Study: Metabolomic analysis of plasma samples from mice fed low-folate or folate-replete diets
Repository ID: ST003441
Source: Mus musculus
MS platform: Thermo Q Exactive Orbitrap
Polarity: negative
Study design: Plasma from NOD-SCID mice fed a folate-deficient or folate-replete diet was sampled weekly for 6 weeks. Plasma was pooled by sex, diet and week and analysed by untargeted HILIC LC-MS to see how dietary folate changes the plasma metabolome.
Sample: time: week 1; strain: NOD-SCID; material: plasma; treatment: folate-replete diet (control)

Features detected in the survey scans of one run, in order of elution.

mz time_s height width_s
330.047 485 4.0e4 28
161.046 486 2.9e5 18
143.035 486 2.3e5 18
242.115 486 2.0e5 18
473.240 486 1.2e5 15
173.046 486 8.3e4 140
209.828 486 6.5e4 110
190.036 486 6.5e4 31
401.076 486 6.4e4 12
221.013 486 6.1e4 16
549.057 486 6.0e4 15
444.087 486 5.3e4 12
280.980 486 5.1e4 18
260.058 486 4.6e4 13
91.778 486 4.4e4 11
88.004 486 4.4e4 20
141.092 486 3.8e4 81
298.990 486 3.7e4 16
153.017 487 1.9e5 15
251.078 487 1.8e5 9
140.072 487 1.4e5 106
463.094 487 1.3e5 13
137.987 487 1.0e5 14
95.014 487 9.3e4 13
177.077 487 9.1e4 11
284.031 487 9.0e4 16
301.105 487 7.9e4 12
175.025 487 7.2e4 20
287.002 487 7.1e4 15
471.080 487 6.8e4 12
547.169 487 6.7e4 8
378.074 487 6.2e4 19
555.157 487 5.1e4 8
394.081 487 4.1e4 11
308.099 487 3.8e4 12
322.084 488 2.6e5 14
417.189 488 1.2e5 18
131.035 488 1.2e5 19
320.080 488 1.2e5 14
205.053 488 1.0e5 16
353.158 488 9.5e4 13
201.077 488 8.1e4 81
645.371 488 5.7e4 13
175.073 488 5.6e4 18
191.057 488 5.5e4 40
325.185 488 4.1e4 22
326.146 488 3.9e4 12
132.030 489 2.4e5 16
146.083 489 1.0e5 26
114.020 489 5.8e4 18
342.120 489 5.6e4 14
201.125 489 4.7e4 14
220.083 490 1.6e5 11
276.055 490 1.3e5 12
203.093 490 4.3e4 19
184.062 492 5.1e4 141
195.075 492 3.9e4 11
188.940 492 3.7e4 14
344.103 493 4.2e5 8
175.062 493 1.6e5 11
102.056 493 1.2e5 16
171.078 493 5.5e4 12
516.962 493 4.9e4 11
315.094 494 5.8e4 13
204.031 494 5.6e4 21
242.067 494 5.3e4 9
258.042 494 4.9e4 7
209.031 494 4.1e4 29
338.005 495 1.9e5 8
166.035 495 5.2e4 11
162.961 495 4.2e4 16
287.053 496 4.1e5 13
111.020 496 1.8e5 13
264.920 496 8.8e4 9
231.088 496 4.4e4 47
986.915 498 1.4e5 4
986.803 498 9.2e4 19
255.954 498 7.4e4 9
396.972 498 5.8e4 8
739.849 498 5.7e4 22
266.918 498 5.4e4 11
358.881 498 4.1e4 8
140.966 498 4.0e4 12
167.014 499 2.4e5 9
807.018 499 9.6e4 26
229.072 499 7.0e4 72
194.940 499 5.7e4 40
257.952 499 4.4e4 7
298.914 499 3.8e4 18
173.082 500 1.2e5 12
807.292 500 9.3e4 25
359.099 500 6.3e4 11
341.147 500 5.6e4 15
249.782 501 2.2e5 6
182.032 501 1.9e5 9
807.110 501 1.7e5 12
359.049 501 1.6e5 11
247.784 501 1.5e5 7
251.780 501 1.3e5 6
152.996 501 8.3e4 11
